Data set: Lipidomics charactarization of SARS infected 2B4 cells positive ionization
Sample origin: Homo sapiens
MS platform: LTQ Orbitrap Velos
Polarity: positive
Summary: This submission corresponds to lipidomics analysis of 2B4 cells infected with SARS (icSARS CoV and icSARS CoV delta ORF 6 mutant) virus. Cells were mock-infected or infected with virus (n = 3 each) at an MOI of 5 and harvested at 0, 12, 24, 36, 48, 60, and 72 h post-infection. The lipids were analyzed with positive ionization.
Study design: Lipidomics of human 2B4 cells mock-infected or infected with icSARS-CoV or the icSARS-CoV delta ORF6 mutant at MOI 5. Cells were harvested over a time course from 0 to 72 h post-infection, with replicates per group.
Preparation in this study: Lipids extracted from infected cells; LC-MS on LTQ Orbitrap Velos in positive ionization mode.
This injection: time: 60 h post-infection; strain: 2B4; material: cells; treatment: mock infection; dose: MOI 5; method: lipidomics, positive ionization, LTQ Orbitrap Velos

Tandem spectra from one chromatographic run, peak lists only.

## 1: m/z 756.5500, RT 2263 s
184.0024 ... 100; 571.4703 ... 2; 572.4720 ... 10
573.4858 ... 12; 695.5069 ... 4; 696.4783 ... 54
697.4671 ... 84; 698.1626 ... 2

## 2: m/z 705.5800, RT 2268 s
184.0596 ... 100; 185.0295 ... 33; 186.0522 ... 14
687.6212 ... 17

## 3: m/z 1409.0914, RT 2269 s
677.5526 ... 3; 703.5996 ... 59; 704.5955 ... 2
705.8752 ... 5; 706.5823 ... 65; 717.6224 ... 3
720.5960 ... 8; 732.6418 ... 4; 733.6334 ... 2
889.6157 ... 100

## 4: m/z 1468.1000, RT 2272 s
732.6094 ... 26; 733.5856 ... 70; 734.5917 ... 100
735.5972 ... 70; 736.5946 ... 23; 747.6335 ... 11
748.6189 ... 13; 749.6630 ... 11; 760.6010 ... 7
765.5897 ... 7; 918.6835 ... 6; 947.7626 ... 6
948.7015 ... 7; 1409.1074 ... 6

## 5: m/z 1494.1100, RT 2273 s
732.7139 ... 29; 733.5985 ... 79; 734.5531 ... 97
735.5874 ... 55; 736.6469 ... 16; 748.5991 ... 15
758.6705 ... 21; 759.5760 ... 48; 760.5959 ... 92
761.6000 ... 100; 762.6270 ... 38; 774.6934 ... 16
790.6321 ... 11; 1435.2697 ... 14

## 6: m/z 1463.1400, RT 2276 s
703.5169 ... 14; 704.6650 ... 28; 705.6131 ... 35
731.6841 ... 58; 732.5659 ... 46; 733.6768 ... 17
758.6948 ... 37; 759.6637 ... 100; 760.6938 ... 54
773.6359 ... 22; 914.7457 ... 13; 941.7808 ... 17
942.6183 ... 91; 943.6958 ... 53

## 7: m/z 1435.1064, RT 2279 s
685.6010 ... 2; 703.6106 ... 61; 717.6604 ... 2
732.5817 ... 80; 746.6086 ... 8; 915.6470 ... 100

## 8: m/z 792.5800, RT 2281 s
184.0181 ... 100; 184.9751 ... 12; 186.0002 ... 3
525.4001 ... 4; 526.3543 ... 2; 605.5754 ... 4
606.6481 ... 5; 607.5850 ... 29; 623.5251 ... 4
651.5632 ... 9; 733.5297 ... 3; 774.5196 ... 2

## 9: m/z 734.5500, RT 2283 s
184.0384 ... 100; 185.0159 ... 32; 186.0259 ... 13

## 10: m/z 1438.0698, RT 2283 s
706.5374 ... 100; 720.5579 ... 16; 732.5636 ... 98
733.5520 ... 4; 734.5770 ... 2; 746.5843 ... 14
889.5795 ... 6; 915.6196 ... 8; 917.6613 ... 3
1379.1461 ... 6

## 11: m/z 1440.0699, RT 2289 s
706.5639 ... 57; 707.5420 ... 88; 708.6255 ... 52
720.6460 ... 11; 721.5459 ... 18; 722.6702 ... 10
732.5590 ... 53; 733.5559 ... 100; 734.5874 ... 71
746.8163 ... 8; 747.6830 ... 12; 748.7025 ... 10
917.6787 ... 5; 1381.1458 ... 10

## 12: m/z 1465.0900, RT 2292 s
706.5232 ... 6; 707.6165 ... 5; 732.5793 ... 94
733.5695 ... 100; 746.6173 ... 14; 747.5789 ... 14
758.5658 ... 5; 759.5904 ... 7; 915.6124 ... 5
916.6700 ... 6; 1406.1101 ... 6

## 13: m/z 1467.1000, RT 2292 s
707.6480 ... 5; 708.5627 ... 5; 732.5840 ... 40
733.5895 ... 95; 734.6005 ... 100; 735.5828 ... 40
747.6285 ... 16; 748.7292 ... 15; 749.6178 ... 7
759.6631 ... 6; 760.7039 ... 7; 916.7311 ... 6
917.6920 ... 7; 1408.1548 ... 6

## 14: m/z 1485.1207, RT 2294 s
702.6516 ... 2; 703.6817 ... 52; 717.5972 ... 3
732.6311 ... 4; 733.6088 ... 4; 752.6725 ... 5
753.6042 ... 5; 782.6081 ... 79; 783.6918 ... 3
796.6425 ... 10; 965.6638 ... 100; 966.4365 ... 4
1426.0708 ... 2

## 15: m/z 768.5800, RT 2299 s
184.0126 ... 100; 185.0023 ... 25; 185.9966 ... 9
625.5030 ... 3; 627.5733 ... 27; 750.5038 ... 2
751.4167 ... 9

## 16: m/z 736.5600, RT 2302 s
184.0166 ... 100; 185.0078 ... 23; 186.0078 ... 23
187.0263 ... 6; 350.3378 ... 3; 351.3100 ... 3
595.5110 ... 5; 718.5288 ... 3

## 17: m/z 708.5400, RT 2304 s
184.0468 ... 100; 185.0422 ... 37; 186.0354 ... 15
652.4213 ... 6

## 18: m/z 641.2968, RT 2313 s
249.2745 ... 3; 267.2019 ... 58; 339.9802 ... 19
624.2161 ... 100

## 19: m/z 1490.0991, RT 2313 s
732.5425 ... 90; 746.5967 ... 11; 758.5742 ... 100
772.5933 ... 13; 783.6104 ... 2; 915.6554 ... 5
941.7043 ... 5; 1431.0717 ... 6

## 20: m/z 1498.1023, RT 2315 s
706.5991 ... 3; 716.5983 ... 4; 732.5748 ... 54
733.6342 ... 3; 746.5923 ... 12; 765.8848 ... 5
766.5995 ... 100; 767.2224 ... 5; 780.6025 ... 12
782.5750 ... 3; 792.5981 ... 6; 915.6284 ... 6
949.7468 ... 3; 1439.1179 ... 6

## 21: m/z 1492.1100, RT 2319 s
732.5633 ... 50; 733.5452 ... 84; 734.5502 ... 49
746.6235 ... 6; 747.5592 ... 12; 748.6188 ... 7
758.5806 ... 51; 759.5767 ... 100; 760.5666 ... 65
772.5495 ... 5; 773.5842 ... 12; 774.6456 ... 9
916.6797 ... 5; 1433.1212 ... 11

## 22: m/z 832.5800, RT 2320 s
184.0115 ... 100; 184.8242 ... 2; 522.3966 ... 2
550.4032 ... 2; 647.5789 ... 5; 648.5327 ... 12
649.5294 ... 6; 771.6639 ... 9; 772.5223 ... 84
773.5219 ... 38; 774.1755 ... 3

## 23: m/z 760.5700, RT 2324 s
184.0435 ... 100; 185.0405 ... 27; 186.0445 ... 11

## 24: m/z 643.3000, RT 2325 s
249.2715 ... 2; 267.2407 ... 34; 268.2188 ... 12
269.1940 ... 11; 340.0055 ... 4; 341.0700 ... 5
341.8900 ... 6; 625.6548 ... 18; 626.3105 ... 100

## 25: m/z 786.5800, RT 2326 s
184.0118 ... 100; 184.9853 ... 24; 185.9913 ... 10
645.4692 ... 11; 727.5901 ... 3; 743.4971 ... 12

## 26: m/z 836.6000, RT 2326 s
184.0122 ... 100; 185.0031 ... 22; 185.9681 ... 4
651.5673 ... 28

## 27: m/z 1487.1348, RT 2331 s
703.6292 ... 4; 704.5673 ... 5; 705.6146 ... 54
719.7131 ... 3; 728.6516 ... 3; 758.5898 ... 3
780.6897 ... 3; 782.5802 ... 100; 783.6204 ... 8
784.6163 ... 7; 796.6090 ... 7; 965.6592 ... 92
966.7485 ... 5; 967.6962 ... 10

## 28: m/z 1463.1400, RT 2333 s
704.7880 ... 4; 705.6189 ... 61; 719.6785 ... 5
758.6035 ... 100; 759.5851 ... 6; 772.6713 ... 8
941.6617 ... 88; 942.7726 ... 3

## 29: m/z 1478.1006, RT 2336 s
720.5596 ... 88; 732.5825 ... 15; 733.6237 ... 2
734.6026 ... 11; 746.6807 ... 19; 758.5920 ... 100
759.6741 ... 3; 760.6499 ... 5; 772.6102 ... 11
903.7178 ... 5; 941.6670 ... 7; 1419.1780 ... 7

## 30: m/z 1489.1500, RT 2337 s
705.5914 ... 44; 706.6283 ... 20; 707.6902 ... 23
730.7234 ... 6; 782.6346 ... 14; 783.6849 ... 42
784.6276 ... 89; 785.5996 ... 6; 797.7250 ... 4
798.6119 ... 7; 965.7467 ... 9; 966.7504 ... 23
967.6821 ... 100; 969.7485 ... 4
